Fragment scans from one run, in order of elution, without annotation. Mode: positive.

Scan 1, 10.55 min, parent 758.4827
{"mz_values": [184.073,281.051,341.018,415.036,149.045,299.059,355.069,221.084,283.264,164.921,207.031,285.009,589.053,167.892,463.488,728.676,458.824,152.960,679.938],
 "intensity_values": [1000,208,128,90,74,74,65,62,51,45,39,37,35,35,33,32,32,31,30]}

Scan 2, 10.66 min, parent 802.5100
{"mz_values": [717.469,743.575,784.697,785.651,720.548,783.785,742.719,741.935,744.511,754.308,719.495,518.373,766.271,517.416,718.396,283.324,746.523,759.410,297.754,767.553,659.468,758.479],
 "intensity_values": [1000,761,704,697,644,643,626,607,502,301,290,286,269,239,237,223,184,172,169,167,150,141]}

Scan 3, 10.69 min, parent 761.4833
{"mz_values": [219.143,744.483,688.363,743.522,632.278,761.492,203.127,576.057,520.312],
 "intensity_values": [1000,191,118,86,78,69,62,59,30]}

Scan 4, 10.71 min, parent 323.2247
{"mz_values": [305.220,263.275,306.120,280.949,265.226,209.064,225.248,279.134,207.194,287.304,239.011,281.887,137.065,151.188,203.175,277.220,195.113,245.206,177.229,139.127],
 "intensity_values": [1000,459,399,203,189,113,103,102,101,101,90,88,84,79,70,62,57,56,54,52]}

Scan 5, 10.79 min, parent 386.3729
{"mz_values": [368.382,369.365,328.212,325.715,109.111,345.054,344.194,327.125,319.186,341.945,351.131,341.244,377.777,283.113,239.202,241.235,329.215,304.840,212.167,311.156,269.237,255.184],
 "intensity_values": [1000,244,199,154,135,133,114,109,104,104,101,99,96,84,80,78,70,69,67,64,61,59]}

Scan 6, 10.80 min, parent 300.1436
{"mz_values": [283.221,239.849,242.078,282.265,214.959,285.157,256.885,124.056,222.101,244.727,172.169],
 "intensity_values": [1000,448,354,251,87,84,76,76,75,67,61]}

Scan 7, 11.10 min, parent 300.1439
{"mz_values": [282.321,283.142,240.041,256.090,155.126,200.018,218.971,259.021,244.285,240.963,243.242,263.935,189.089,106.082,79.045,272.161,220.031,99.107,266.243],
 "intensity_values": [1000,811,689,522,322,309,271,265,248,176,176,173,166,147,112,91,81,70,63]}

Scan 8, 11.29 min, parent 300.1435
{"mz_values": [283.339,239.932,282.264,255.966,85.072,245.161,202.009,238.232,254.065,243.034,142.910,257.901,253.038,166.929,247.233,199.163,168.051,272.165,227.064,145.010,84.043,211.243],
 "intensity_values": [1000,623,597,254,224,222,213,200,196,186,170,133,112,108,106,104,98,92,90,88,82,81]}

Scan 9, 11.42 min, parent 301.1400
{"mz_values": [301.144,245.079],
 "intensity_values": [1000,7]}

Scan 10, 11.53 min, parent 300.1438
{"mz_values": [283.165,282.281,258.191,278.979,272.775,154.163,215.202,242.077,137.162,259.106,240.139,277.111,133.177,256.108],
 "intensity_values": [1000,496,427,203,175,162,160,146,129,119,110,88,42,41]}

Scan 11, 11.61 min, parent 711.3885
{"mz_values": [653.336,447.169,654.339,133.086,458.234,457.232,626.422,391.107,353.187,448.174,383.198,177.112,587.430,401.206,417.159,128.953],
 "intensity_values": [1000,441,307,149,135,122,112,108,105,91,61,42,39,34,34,31]}

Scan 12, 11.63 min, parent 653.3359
{"mz_values": [447.169,353.188,391.107,245.094,117.010,653.336,383.198,417.159,323.177,189.031,241.063,401.209,361.096,211.052,147.021,259.013,297.125,335.044,369.182,159.021,267.115,448.173],
 "intensity_values": [1000,659,553,476,457,419,364,232,231,229,218,183,159,137,122,97,91,71,63,58,52,50]}

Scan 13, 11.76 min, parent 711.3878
{"mz_values": [653.339,457.228,458.315,693.548,651.348,629.223,692.714,626.485,675.427,703.141,625.539,439.494,650.426],
 "intensity_values": [1000,682,265,105,91,76,72,71,40,38,37,34,33]}

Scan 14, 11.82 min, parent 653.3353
{"mz_values": [447.138,391.066,597.258,636.503,353.191,401.234,383.199,369.221],
 "intensity_values": [1000,219,157,86,58,37,36,30]}

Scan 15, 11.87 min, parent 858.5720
{"mz_values": [802.472,798.272,776.442,801.458,841.583,800.593,840.508,777.388,799.120,824.031,772.993,773.605,506.450,815.924,814.790,755.176,847.662,700.033,640.450,822.901,746.418,740.802],
 "intensity_values": [1000,477,380,351,296,218,209,168,141,135,111,93,92,91,87,83,76,75,74,74,66,60]}

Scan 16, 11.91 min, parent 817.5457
{"mz_values": [632.231,576.211,688.249,219.127,800.595],
 "intensity_values": [1000,763,191,82,51]}

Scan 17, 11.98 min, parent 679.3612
{"mz_values": [661.209,662.434,621.487,619.310,503.216,591.597,655.776,194.224,622.932,561.254,448.418,559.370,469.174,536.416,266.124,309.083,560.535,501.953,611.740],
 "intensity_values": [1000,827,542,345,329,281,225,161,135,111,89,77,65,65,57,57,52,46,41]}

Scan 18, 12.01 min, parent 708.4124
{"mz_values": [622.425,621.334,690.486,691.739,673.569,648.529,452.431,184.199,666.608,555.437,551.499,650.277,403.148,689.510],
 "intensity_values": [1000,509,223,92,70,63,53,53,53,52,42,42,36,31]}

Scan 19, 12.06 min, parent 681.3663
{"mz_values": [622.315,639.352,621.336,500.525,262.211,673.032,501.539,263.158,625.225,518.499,664.560,475.148,663.639,623.117,488.532,333.860,566.155,353.089,283.205,519.584,583.097,503.428],
 "intensity_values": [1000,450,423,412,246,239,200,155,146,134,90,89,88,65,52,51,45,43,42,41,41,36]}

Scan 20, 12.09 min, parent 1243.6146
{"mz_values": [622.290,623.308,621.312,566.193,510.191,433.130],
 "intensity_values": [1000,685,591,44,38,33]}

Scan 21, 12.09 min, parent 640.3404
{"mz_values": [623.369,584.341,434.130,583.379,624.103,433.199,387.093],
 "intensity_values": [1000,233,110,43,41,36,35]}

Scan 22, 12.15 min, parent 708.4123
{"mz_values": [622.366,621.374,691.474,565.108,574.251,648.555,185.045,588.449,683.821,646.573,541.246],
 "intensity_values": [1000,284,88,72,57,56,55,54,39,36,35]}

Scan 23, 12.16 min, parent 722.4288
{"mz_values": [705.491,704.754,702.758,184.027,640.565,663.317,622.337,686.401,423.285,665.425,637.331,291.303,680.826,621.360,659.200,678.392,542.401,661.580,696.408,639.471,703.624,560.540],
 "intensity_values": [1000,204,181,126,66,59,58,49,46,45,45,43,42,40,37,37,36,35,33,31,31,30]}

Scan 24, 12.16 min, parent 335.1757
{"mz_values": [279.109,243.128,271.155,223.036,277.227,213.157,215.198,281.085,193.095],
 "intensity_values": [1000,480,421,240,132,71,53,48,39]}

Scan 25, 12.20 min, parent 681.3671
{"mz_values": [622.353,621.279,500.587,663.662,673.069,518.488,639.296,672.087,519.428,501.387,437.244,546.778,496.280,623.237,333.941,502.724,263.249,625.202,599.430,643.508,459.380,595.373],
 "intensity_values": [1000,659,622,576,445,247,242,143,118,101,95,93,89,89,71,70,68,65,59,55,54,48]}

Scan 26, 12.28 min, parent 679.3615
{"mz_values": [662.545,661.570,618.996,621.181,603.681,594.086,638.865,644.510,380.293,522.268,597.217,636.597,174.181,635.527,623.527,331.881,371.021,551.297],
 "intensity_values": [1000,401,254,208,125,88,87,84,74,70,68,48,46,45,38,37,36,31]}

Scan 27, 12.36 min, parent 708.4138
{"mz_values": [691.399,626.582,648.425,687.226,690.479,623.398,650.407,622.469,689.562,682.727,625.543,647.691,567.437,649.277,673.473,435.270,605.352,579.155,634.579,664.684,619.395,564.901],
 "intensity_values": [1000,747,577,424,393,375,320,288,267,188,187,156,146,124,119,114,107,105,100,96,91,86]}

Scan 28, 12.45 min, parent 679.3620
{"mz_values": [662.511,621.274,661.462,670.876,618.941,619.649,597.327,643.369,659.725,660.548,594.401,536.393,473.392,309.217,425.234],
 "intensity_values": [1000,398,269,154,132,119,91,61,59,56,45,40,40,36,33]}

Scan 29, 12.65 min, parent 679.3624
{"mz_values": [662.509,661.448,621.484,619.441,660.800,597.478,635.308,618.569,620.409,594.221,477.309,596.664,335.271,573.721,578.927,623.460],
 "intensity_values": [1000,489,209,165,139,88,66,49,46,45,43,40,34,33,32,30]}

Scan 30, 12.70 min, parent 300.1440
{"mz_values": [283.324,282.281,258.997,240.221,242.812,281.342,265.263,182.088,214.060,256.163,185.043,203.237,111.075],
 "intensity_values": [1000,318,272,198,162,144,86,77,72,51,46,45,39]}

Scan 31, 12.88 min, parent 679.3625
{"mz_values": [662.430,661.435,621.391,619.355,618.458,671.405,597.146,666.990,620.280,291.219,563.347,636.084,309.367,635.453,643.178,646.928],
 "intensity_values": [1000,789,156,126,79,55,54,46,46,45,44,42,42,38,34,30]}

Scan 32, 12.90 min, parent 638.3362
{"mz_values": [629.548,582.198,503.518,581.297,620.403,621.411,580.332,579.003,630.448,341.350,608.573,596.413,526.120],
 "intensity_values": [1000,648,131,109,97,92,79,55,54,50,46,40,31]}

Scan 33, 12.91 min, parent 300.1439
{"mz_values": [240.152,139.925,285.106,186.220,246.189,193.200,245.070,205.194,256.941,258.896,226.028,167.895,244.277,251.982],
 "intensity_values": [1000,692,556,357,322,280,251,240,239,200,183,165,141,139]}

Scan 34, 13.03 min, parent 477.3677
{"mz_values": [357.147,128.953,167.993,164.920,133.086,310.247,177.091,169.988,301.211,104.992,429.122,363.304,305.121,163.113,450.208,252.113,360.072,158.959,382.366,445.191,392.031,217.784],
 "intensity_values": [1000,916,810,729,441,288,268,257,255,229,224,210,206,197,196,191,185,184,180,180,169,159]}

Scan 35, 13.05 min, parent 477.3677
{"mz_values": [460.300,459.345,477.365,445.333,417.109,419.106,418.060,427.471,394.995,441.349,420.059,468.748,446.217,458.302,335.406,399.733,392.884,359.350,302.224,329.211,311.322,421.219],
 "intensity_values": [1000,481,377,281,194,136,106,87,70,64,61,53,52,48,45,43,42,35,34,34,33,31]}

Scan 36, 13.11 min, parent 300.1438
{"mz_values": [282.345,283.213,258.086,259.028,240.046,242.191,218.202,263.884,164.170,268.220,168.027,279.998,255.936,142.061],
 "intensity_values": [1000,712,214,213,205,167,150,147,121,119,66,65,50,41]}

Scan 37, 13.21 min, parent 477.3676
{"mz_values": [128.953,357.145,167.994,164.921,133.085,129.862,412.778,285.951,181.118,460.212,323.952,144.998,145.002],
 "intensity_values": [1000,619,582,469,323,245,214,209,205,202,180,161,156]}

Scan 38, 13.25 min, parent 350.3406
{"mz_values": [171.104,218.128,86.109,332.299,143.096,333.212,144.129,196.145,159.140],
 "intensity_values": [1000,745,297,74,61,48,43,37,31]}

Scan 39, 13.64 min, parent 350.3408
{"mz_values": [171.093,218.087,86.100,332.303,154.093,143.112,144.160,112.099,333.254,196.222,266.303,294.292,247.162],
 "intensity_values": [1000,839,415,101,74,67,57,56,50,49,45,44,41]}

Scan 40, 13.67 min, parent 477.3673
{"mz_values": [460.221,459.503,417.404,445.220,458.836,468.750,418.777,337.191,394.876,370.998,167.969,441.500,301.335,419.932,432.656,333.364,380.861,339.331,433.330,401.203,357.200,225.068],
 "intensity_values": [1000,745,234,232,229,208,185,161,147,134,124,117,99,92,82,71,69,64,61,60,60,58]}

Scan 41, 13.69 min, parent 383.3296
{"mz_values": [365.276,247.286,253.255,163.193,323.226,366.199,301.111,325.127,149.079,175.162,355.338,157.163,295.258,95.116,337.120,161.126,121.049,327.211,239.196,191.184,351.378,145.142],
 "intensity_values": [1000,128,121,94,92,84,83,67,63,62,62,58,50,45,45,44,42,42,39,39,38,38]}

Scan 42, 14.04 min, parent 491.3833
{"mz_values": [473.454,472.450,252.268,164.920,252.232,371.160,128.953,370.314,253.270,262.252,253.236,95.085,309.362,362.286,427.734,386.197,474.202,263.258,438.828,239.054,234.171,135.897],
 "intensity_values": [1000,640,492,489,359,343,336,256,182,168,162,152,141,133,128,124,116,115,113,110,103,100]}

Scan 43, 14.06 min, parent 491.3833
{"mz_values": [473.403,482.786,472.456,483.438,474.315,431.214,433.139,408.987,252.290,253.258,263.193,461.297,405.676,417.291,371.104,341.271,455.281,370.320,177.121,409.939,358.190,297.160],
 "intensity_values": [1000,378,358,288,172,163,142,128,118,109,64,56,53,52,46,45,42,42,41,39,39,39]}

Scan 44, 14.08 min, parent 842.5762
{"mz_values": [757.500,762.665,787.239,783.777,485.019,702.466,754.683,782.579,784.461,811.453,251.089,666.598,393.263,624.097,807.787,438.757,706.161,230.185,726.361,513.187,500.084,765.500],
 "intensity_values": [1000,635,459,427,408,206,204,171,160,159,155,145,141,127,120,109,88,72,67,59,50,38]}

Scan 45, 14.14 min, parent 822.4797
{"mz_values": [604.277,766.413,763.459,386.219,518.201,762.464,548.358,803.716,804.575,807.193,805.642],
 "intensity_values": [1000,989,160,110,81,75,57,45,44,38,37]}

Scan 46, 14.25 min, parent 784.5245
{"mz_values": [309.278,184.073,784.518,239.013,236.998,133.086,164.921,221.002,656.328,397.899,147.968,124.883,224.951,329.320,112.885,198.113,266.089,607.337,228.744,111.103,143.172,342.216],
 "intensity_values": [1000,809,528,279,85,83,77,64,49,46,45,44,43,43,43,42,42,39,38,38,37,36]}

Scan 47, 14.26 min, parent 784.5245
{"mz_values": [767.496,784.530,309.224,766.687,725.476,724.339,703.215,726.471,753.817,749.309,699.178,740.294,765.710,184.079,459.355,702.166,741.494,437.241,668.467,774.006,691.520,566.365],
 "intensity_values": [1000,672,321,270,197,159,147,145,103,96,92,86,78,67,67,65,55,53,50,50,46,44]}

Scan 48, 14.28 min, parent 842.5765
{"mz_values": [757.413,722.524,783.659,812.976,227.170,514.681,564.253,662.598,581.427,558.376,438.467,688.308,760.996,824.252,402.350,228.189,691.450,784.664,670.127,806.905],
 "intensity_values": [1000,815,749,710,423,310,272,254,238,237,208,207,177,158,116,115,112,104,84,76]}

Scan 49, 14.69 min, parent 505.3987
{"mz_values": [496.782,487.404,497.447,350.435,447.122,488.327,445.169,469.225,392.726,486.528,422.935,461.125,407.322,329.275,420.012,463.293,355.751,428.703,449.182,175.171,207.146,343.095],
 "intensity_values": [1000,384,341,222,208,206,182,106,104,87,86,77,66,61,57,53,50,47,44,44,42,41]}

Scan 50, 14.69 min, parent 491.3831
{"mz_values": [128.953,371.162,164.921,473.456,255.717,143.124,131.133],
 "intensity_values": [1000,877,822,700,350,294,260]}

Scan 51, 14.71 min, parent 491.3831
{"mz_values": [473.399,482.967,474.369,455.217,431.066,433.009,371.032,253.277,409.950,403.172,446.385,252.074,375.072,329.047,463.363,431.789,448.118,447.335,236.735,461.260,415.910,355.140],
 "intensity_values": [1000,941,245,216,183,154,103,90,83,83,82,71,70,64,60,58,56,55,54,54,52,51]}

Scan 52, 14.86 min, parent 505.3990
{"mz_values": [497.043,487.374,488.305,445.169,461.007,422.879,469.233,477.251,417.001,421.003,329.379,370.901,459.553,411.431,385.176,357.104,482.656,364.751,301.135],
 "intensity_values": [1000,310,195,181,86,84,61,55,53,52,49,46,46,38,37,36,35,34,33]}

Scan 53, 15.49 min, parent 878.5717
{"mz_values": [878.562,861.664,286.924,618.508,860.467,818.415,679.398,579.598,819.564,820.563,577.517,793.570,605.665,469.464,776.698,578.541,777.487,825.887,461.201,432.756,790.832,829.259],
 "intensity_values": [1000,660,471,389,381,306,298,272,250,175,171,139,134,107,104,101,90,84,82,68,68,68]}

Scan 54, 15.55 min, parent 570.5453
{"mz_values": [272.263,225.172,254.269,553.421,328.310,496.555,371.200,135.075,552.438,271.246,149.086,514.477,123.089,137.165,207.155,151.200,121.061,163.191,172.211],
 "intensity_values": [1000,440,201,166,152,138,109,91,87,67,52,50,49,44,41,38,37,32,31]}

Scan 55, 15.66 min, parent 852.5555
{"mz_values": [282.961,592.513,570.533,610.404],
 "intensity_values": [1000,384,335,94]}

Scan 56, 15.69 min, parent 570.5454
{"mz_values": [272.268,225.177,514.231,254.250,328.355,496.519,135.075,271.265,149.071,123.109,553.484,121.056,207.230,137.113,513.167,153.140,163.108],
 "intensity_values": [1000,489,306,216,156,127,89,69,54,53,51,46,45,42,38,37,33]}

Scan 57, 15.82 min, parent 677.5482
{"mz_values": [184.073,185.076,186.077,124.999],
 "intensity_values": [1000,281,129,31]}

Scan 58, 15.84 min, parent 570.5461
{"mz_values": [272.276,225.176,254.295,328.299,496.497,135.082,149.120,137.078,553.423,123.155,121.115,514.416,172.212],
 "intensity_values": [1000,450,190,153,112,94,54,49,45,43,43,42,30]}

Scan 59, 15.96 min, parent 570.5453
{"mz_values": [272.286,225.205,254.261,328.309,496.512,135.082,271.258,137.137,149.130,121.062,123.091,207.220,151.103,514.549],
 "intensity_values": [1000,498,214,155,130,98,79,57,57,53,48,40,37,30]}

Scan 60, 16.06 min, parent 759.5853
{"mz_values": [184.085,281.004,741.668,635.533,504.011,699.501,742.601,701.541,570.502,700.487,430.193,618.479,503.112,505.172,431.175,636.624,282.957,185.126,282.061,661.694,429.227,416.301],
 "intensity_values": [1000,864,842,539,498,486,394,367,319,309,306,271,267,261,252,242,235,229,220,213,212,188]}

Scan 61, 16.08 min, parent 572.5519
{"mz_values": [272.307,273.292,225.224,226.207,254.311,497.513,255.303,329.328,135.118,328.291,274.268,137.164,149.161,123.112,136.112,121.111,515.527,207.236,151.150,150.151,163.148,208.241],
 "intensity_values": [1000,996,513,418,230,219,193,182,133,123,76,76,70,64,62,56,52,50,47,46,42,41]}

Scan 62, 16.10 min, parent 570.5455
{"mz_values": [272.280,225.205,254.302,328.238,496.556,135.091,149.095,123.143,121.137,151.150,514.613,172.219],
 "intensity_values": [1000,472,218,164,145,74,59,56,41,39,36,30]}

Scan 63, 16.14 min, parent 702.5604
{"mz_values": [184.043,185.047,684.608,685.647,186.093],
 "intensity_values": [1000,209,113,58,43]}

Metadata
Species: Homo sapiens
Mass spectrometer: LTQ Velos ETD
Study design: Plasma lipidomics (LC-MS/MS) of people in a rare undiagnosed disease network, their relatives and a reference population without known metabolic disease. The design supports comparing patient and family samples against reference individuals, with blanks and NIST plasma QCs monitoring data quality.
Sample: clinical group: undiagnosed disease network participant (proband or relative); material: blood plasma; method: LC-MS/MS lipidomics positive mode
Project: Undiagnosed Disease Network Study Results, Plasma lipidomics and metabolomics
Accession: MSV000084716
